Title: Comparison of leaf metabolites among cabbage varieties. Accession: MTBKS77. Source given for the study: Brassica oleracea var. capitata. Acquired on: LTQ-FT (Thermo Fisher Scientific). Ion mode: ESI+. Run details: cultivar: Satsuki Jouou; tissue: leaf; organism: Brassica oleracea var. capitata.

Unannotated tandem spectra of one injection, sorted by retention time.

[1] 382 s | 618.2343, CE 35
205.2606(0.74)
581.3776(0.93)
599.4835(0.92)
600.1651(1.00)

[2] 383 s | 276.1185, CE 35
130.0677(0.33)
147.0538(1.00)

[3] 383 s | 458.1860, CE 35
134.0979(0.83)
215.0564(1.00)
288.8710(0.54)
295.1833(0.63)
295.7886(0.29)
323.8888(0.89)
325.1717(0.42)
439.7185(0.44)
440.3279(0.44)

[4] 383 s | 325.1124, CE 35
127.1683(0.09)
145.0452(0.12)
162.9874(0.16)
217.0260(0.03)
247.1261(0.04)
252.9645(0.10)
258.8385(0.13)
268.1268(0.25)
269.1418(0.09)
271.0130(0.29)
288.7814(1.00)
307.0778(0.10)

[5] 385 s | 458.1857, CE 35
134.1272(1.00)
276.9430(0.14)
296.0767(0.45)
342.5016(0.11)

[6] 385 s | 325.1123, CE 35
127.0313(0.13)
145.0456(0.15)
162.9910(0.24)
217.0110(0.03)
223.0612(0.05)
247.1197(0.05)
253.1548(0.10)
258.7892(0.18)
268.1448(0.22)
269.2579(0.12)
270.9434(0.37)
288.3559(0.34)
289.0111(1.00)
306.9615(0.12)

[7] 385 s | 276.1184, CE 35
130.0600(0.32)
147.0468(1.00)

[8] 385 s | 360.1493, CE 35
127.0937(0.04)
145.0366(0.03)
163.0547(0.05)
180.1042(0.05)
198.0745(0.05)
276.9911(0.03)
288.8571(0.14)
306.8702(0.09)
324.7413(1.00)
342.1841(0.08)
342.9287(0.41)

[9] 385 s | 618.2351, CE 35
203.3688(1.00)
456.4529(0.51)
599.6242(0.79)

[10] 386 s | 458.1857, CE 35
277.1426(0.81)
277.9272(0.71)
288.9583(0.97)
440.1288(1.00)

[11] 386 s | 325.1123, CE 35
145.1004(0.11)
163.0480(0.22)
223.1715(0.03)
247.1403(0.04)
253.0304(0.10)
258.1999(0.06)
259.0338(0.11)
268.2051(0.10)
269.2594(0.06)
271.0519(0.28)
287.7480(0.05)
288.7877(1.00)
307.1061(0.08)

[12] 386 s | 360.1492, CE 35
127.0908(0.04)
144.9422(0.04)
162.9937(0.05)
180.0051(0.05)
198.1507(0.06)
276.8159(0.05)
288.9495(0.15)
306.7342(0.09)
324.8490(1.00)
341.6643(0.04)
342.3308(0.11)
342.9551(0.40)

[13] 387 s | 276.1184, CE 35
130.0875(0.32)
147.1567(1.00)
259.0533(0.03)

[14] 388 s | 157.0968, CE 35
67.0909(0.05)
69.0956(0.21)
87.0543(0.04)
97.1129(1.00)
101.0056(0.12)
110.1477(0.06)
115.1477(0.24)
116.0306(0.08)
127.0671(0.09)
136.9503(0.11)
140.1589(0.38)

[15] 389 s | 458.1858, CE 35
133.3011(0.34)
295.6589(1.00)

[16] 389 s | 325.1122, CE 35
127.0301(0.13)
145.0509(0.15)
162.9598(0.22)
223.0489(0.04)
229.0701(0.04)
247.0044(0.04)
253.0601(0.09)
258.8420(0.16)
268.1633(0.15)
269.1649(0.08)
270.9063(0.34)
288.1648(0.19)
288.8722(1.00)
307.0505(0.09)

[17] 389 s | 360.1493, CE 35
144.9639(0.05)
162.9203(0.05)
180.0952(0.09)
198.1383(0.07)
288.1790(0.04)
289.0399(0.18)
306.8178(0.14)
324.1996(0.23)
324.8248(1.00)
342.0529(0.09)
342.7583(0.66)

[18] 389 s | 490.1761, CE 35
148.1295(1.00)
309.9050(0.05)
325.0440(0.03)
327.1675(0.03)
327.9750(0.04)

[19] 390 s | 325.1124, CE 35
127.0951(0.11)
145.0411(0.13)
162.8866(0.21)
216.8869(0.03)
247.1274(0.05)
253.1514(0.10)
258.7255(0.15)
268.1569(0.39)
269.1918(0.22)
270.9655(0.26)
288.1294(0.12)
288.8656(1.00)
307.0514(0.10)

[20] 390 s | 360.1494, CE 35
127.0742(0.04)
144.9743(0.04)
162.9594(0.04)
180.0343(0.08)
198.1318(0.06)
258.8689(0.03)
276.3267(0.05)
288.8821(0.17)
306.3079(0.04)
307.0038(0.10)
324.1310(0.16)
324.9049(1.00)
342.7154(0.64)

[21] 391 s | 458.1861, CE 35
277.0977(0.60)
295.8781(1.00)
326.0098(0.08)
422.2018(0.32)

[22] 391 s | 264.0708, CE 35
228.1051(0.22)
245.9959(1.00)

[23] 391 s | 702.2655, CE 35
685.0676(1.00)

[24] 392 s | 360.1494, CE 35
127.0900(0.03)
144.9301(0.04)
162.9551(0.06)
180.1314(0.06)
198.1342(0.05)
258.8356(0.04)
288.7756(0.15)
306.7070(0.15)
324.1481(0.13)
324.8618(1.00)
342.0831(0.11)
342.9466(0.54)

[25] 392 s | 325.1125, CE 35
127.1340(0.05)
145.0191(0.05)
163.0143(0.12)
253.0992(0.04)
259.0102(0.05)
268.1519(1.00)
269.1876(0.20)
271.0822(0.14)
287.9547(0.03)
288.8217(0.48)
307.0908(0.06)

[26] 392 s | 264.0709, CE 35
228.0746(0.21)
245.9903(1.00)

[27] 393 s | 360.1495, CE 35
163.0516(0.04)
180.0435(0.06)
198.1562(0.05)
258.8959(0.03)
276.9643(0.04)
288.9812(0.15)
306.9458(0.10)
324.7263(1.00)
342.1495(0.13)
342.8890(0.43)

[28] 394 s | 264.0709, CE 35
200.1961(0.03)
228.0914(0.22)
246.0122(1.00)

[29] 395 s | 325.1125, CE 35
212.2297(0.04)
268.1675(1.00)
269.1793(0.60)
271.0357(0.04)
288.8043(0.12)

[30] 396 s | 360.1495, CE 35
127.1531(0.03)
145.0156(0.04)
163.0403(0.04)
180.0568(0.09)
198.0367(0.07)
276.7443(0.04)
289.0379(0.14)
306.9189(0.12)
324.1501(0.17)
324.9739(1.00)
342.3348(0.18)
342.9765(0.50)

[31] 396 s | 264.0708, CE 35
134.0962(0.03)
200.1227(0.04)
228.1744(0.22)
246.0415(1.00)

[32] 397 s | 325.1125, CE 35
212.0616(0.04)
268.1357(1.00)
269.2383(0.53)
271.0471(0.03)
282.1513(0.03)
288.8792(0.10)

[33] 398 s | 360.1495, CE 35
127.1528(0.03)
145.0523(0.03)
163.0227(0.05)
180.0925(0.09)
198.1516(0.06)
258.8378(0.04)
288.9453(0.13)
306.8846(0.09)
324.1466(0.14)
324.8949(1.00)
342.1305(0.13)
342.8772(0.44)

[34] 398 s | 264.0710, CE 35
200.0917(0.11)
218.2254(0.04)
228.0241(0.22)
245.9904(1.00)

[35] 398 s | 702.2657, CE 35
347.7225(0.44)
480.0574(0.64)
590.6353(1.00)
684.4301(1.00)

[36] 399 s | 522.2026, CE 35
265.3040(0.24)
302.1503(0.85)
325.2319(1.00)
393.2050(0.50)
485.9886(0.29)

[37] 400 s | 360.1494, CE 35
127.0577(0.05)
145.0629(0.04)
163.0710(0.07)
180.0327(0.10)
198.0375(0.09)
258.9268(0.03)
276.8761(0.04)
288.9727(0.14)
306.2939(0.05)
307.0526(0.08)
324.3052(0.34)
325.0479(1.00)
341.8851(0.09)
342.7903(0.65)

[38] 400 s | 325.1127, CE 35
147.0814(0.05)
163.0983(0.04)
212.0903(0.03)
258.9113(0.03)
268.1830(1.00)
269.2143(0.23)
271.1095(0.07)
288.8036(0.24)
307.0267(0.05)

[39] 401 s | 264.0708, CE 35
200.1678(0.06)
228.0460(0.33)
246.0419(1.00)

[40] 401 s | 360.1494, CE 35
127.1036(0.05)
144.9773(0.03)
163.0728(0.04)
180.0722(0.10)
198.1491(0.08)
258.9396(0.03)
276.8820(0.05)
289.0484(0.12)
306.9881(0.06)
323.9599(0.09)
324.9064(1.00)
342.0107(0.10)
342.8188(0.54)

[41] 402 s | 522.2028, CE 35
163.0329(0.28)
180.2126(0.26)
209.2087(0.25)
271.2419(0.11)
288.8347(0.08)
324.7717(1.00)
342.0418(0.07)
364.8597(0.12)
403.8393(0.24)
440.2949(0.12)
504.2649(0.23)

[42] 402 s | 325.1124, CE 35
147.1292(0.03)
212.1749(0.03)
268.1288(1.00)
269.1627(0.34)
288.8426(0.10)
306.9838(0.05)

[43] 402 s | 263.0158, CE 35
134.1352(0.35)
148.0683(0.08)
185.1297(0.05)
199.0246(0.06)
209.1388(0.04)
216.9711(0.11)
227.0269(0.20)
228.1066(0.12)
244.1185(0.03)
245.0972(1.00)
246.1649(0.09)

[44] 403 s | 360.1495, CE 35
145.1108(0.03)
163.0928(0.04)
180.1293(0.08)
198.1351(0.07)
276.7287(0.05)
288.9298(0.12)
306.8178(0.10)
324.7654(1.00)
342.8033(0.50)

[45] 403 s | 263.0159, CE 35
130.0640(0.08)
134.1183(0.37)
147.0650(0.06)
148.0973(0.04)
203.0559(0.09)
217.0757(0.06)
227.0844(0.21)
228.1226(0.09)
245.1344(1.00)
246.0397(0.08)

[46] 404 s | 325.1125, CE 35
147.1633(0.04)
212.1621(0.04)
268.1283(1.00)
269.1626(0.31)
271.0237(0.03)
288.8395(0.09)
306.9957(0.06)

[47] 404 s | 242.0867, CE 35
152.1657(0.12)
156.1617(0.10)
180.0664(0.27)
188.9662(0.15)
198.1827(0.61)
207.0525(0.12)
224.0459(1.00)
225.0016(0.42)

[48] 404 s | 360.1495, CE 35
127.0796(0.04)
162.9569(0.06)
180.0838(0.08)
198.1732(0.09)
276.8802(0.03)
288.9580(0.14)
306.2459(0.04)
306.8697(0.07)
324.0899(0.08)
324.8173(1.00)
342.6800(0.64)

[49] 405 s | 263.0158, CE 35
116.0404(0.05)
134.1091(0.22)
148.1528(0.06)
203.0501(0.05)
217.0144(0.18)
227.1560(0.30)
228.0822(0.11)
245.0464(1.00)
246.1948(0.04)

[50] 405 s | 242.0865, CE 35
156.1572(0.11)
180.1015(0.22)
188.8811(0.14)
198.0935(0.49)
206.8628(0.14)
224.0168(1.00)
224.8761(0.38)

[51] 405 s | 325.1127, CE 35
212.1784(0.03)
268.1700(1.00)
269.2579(0.31)
271.0868(0.03)
289.0280(0.08)
307.0073(0.05)
